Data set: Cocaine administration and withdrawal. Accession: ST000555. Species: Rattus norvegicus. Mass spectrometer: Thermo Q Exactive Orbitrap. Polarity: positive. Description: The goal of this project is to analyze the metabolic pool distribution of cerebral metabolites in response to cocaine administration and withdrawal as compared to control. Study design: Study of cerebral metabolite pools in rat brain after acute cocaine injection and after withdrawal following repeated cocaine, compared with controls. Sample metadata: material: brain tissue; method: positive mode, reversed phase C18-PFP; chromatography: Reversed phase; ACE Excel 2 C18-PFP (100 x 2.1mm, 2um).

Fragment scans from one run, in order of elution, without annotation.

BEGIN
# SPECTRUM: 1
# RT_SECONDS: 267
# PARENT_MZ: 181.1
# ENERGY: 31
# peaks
132.3,581
133.1,5996
134.1,10000
135.1,2729
148.9,1719
160.9,261
162.0,394
163.0,536
END

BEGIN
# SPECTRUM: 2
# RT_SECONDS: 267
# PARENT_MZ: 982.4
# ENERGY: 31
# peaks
893.9,1176
895.1,1682
899.1,3208
900.1,1947
927.2,2194
931.1,2566
932.3,1226
934.6,1521
936.9,10000
938.0,1376
944.6,1311
949.2,2025
953.3,1738
955.8,1750
963.9,1691
965.1,2101
967.4,3689
969.1,2004
END

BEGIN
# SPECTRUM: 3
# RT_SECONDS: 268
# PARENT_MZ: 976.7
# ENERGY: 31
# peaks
569.4,1997
613.5,1989
657.5,1919
920.9,2382
931.2,2396
932.1,2666
933.4,2303
940.9,2135
943.2,4456
944.2,2913
945.3,3250
946.6,10000
947.4,2935
954.0,3015
957.2,2815
958.7,4265
961.2,4824
965.5,2460
END

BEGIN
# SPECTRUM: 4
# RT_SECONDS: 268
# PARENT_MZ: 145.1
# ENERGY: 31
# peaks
85.1,10000
86.1,613
99.1,332
103.1,509
127.0,5093
END

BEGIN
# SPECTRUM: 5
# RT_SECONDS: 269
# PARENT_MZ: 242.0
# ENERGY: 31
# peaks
225.1,10000
END

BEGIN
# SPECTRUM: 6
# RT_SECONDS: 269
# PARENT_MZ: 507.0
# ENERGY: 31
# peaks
221.2,3293
270.8,2235
285.4,3394
295.6,3220
300.1,4409
314.8,3625
329.5,2603
335.2,2939
339.6,3379
343.9,2330
349.8,2673
350.8,3813
361.5,4297
372.5,3000
383.5,2852
405.7,2367
487.4,2783
494.0,10000
END

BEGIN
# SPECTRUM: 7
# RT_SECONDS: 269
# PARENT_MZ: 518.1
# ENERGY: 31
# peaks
221.1,4807
251.7,4324
270.8,4922
285.5,4048
300.2,3899
314.7,4011
317.6,6445
328.7,5879
329.5,4578
335.1,3955
344.1,6543
350.3,6772
361.7,5146
383.7,3862
416.6,4734
487.4,4287
498.5,4099
505.1,10000
END

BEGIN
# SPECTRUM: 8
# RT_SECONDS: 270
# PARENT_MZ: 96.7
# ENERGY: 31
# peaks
55.0,10000
69.1,7881
79.2,3354
END

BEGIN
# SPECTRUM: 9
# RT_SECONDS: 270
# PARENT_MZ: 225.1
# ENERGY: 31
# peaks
119.1,558
133.1,10000
134.1,873
161.1,4258
162.2,565
165.0,1095
174.1,1926
175.2,225
177.1,266
179.1,329
189.0,568
192.1,315
207.1,5308
208.1,617
END

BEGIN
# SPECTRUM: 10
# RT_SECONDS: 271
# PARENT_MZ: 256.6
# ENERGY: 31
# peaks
183.2,1295
196.2,1799
199.2,2725
210.0,2340
211.0,4141
212.1,2262
212.9,3052
213.9,1794
224.0,3625
225.1,4373
226.2,1252
226.9,3865
228.0,3574
229.1,2325
238.2,7607
239.1,10000
242.0,1487
257.0,1812
END

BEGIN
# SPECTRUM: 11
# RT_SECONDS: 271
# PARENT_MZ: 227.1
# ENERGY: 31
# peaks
119.1,605
120.1,544
133.2,7852
134.2,10000
135.1,584
161.1,2849
162.2,4912
163.3,398
166.1,1095
167.1,649
174.1,1249
175.1,2754
180.1,423
190.1,662
193.1,410
208.1,7065
209.1,6299
210.2,670
END

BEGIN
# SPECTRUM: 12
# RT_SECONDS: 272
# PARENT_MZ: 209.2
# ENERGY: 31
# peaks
133.2,1384
134.1,10000
135.1,2498
END
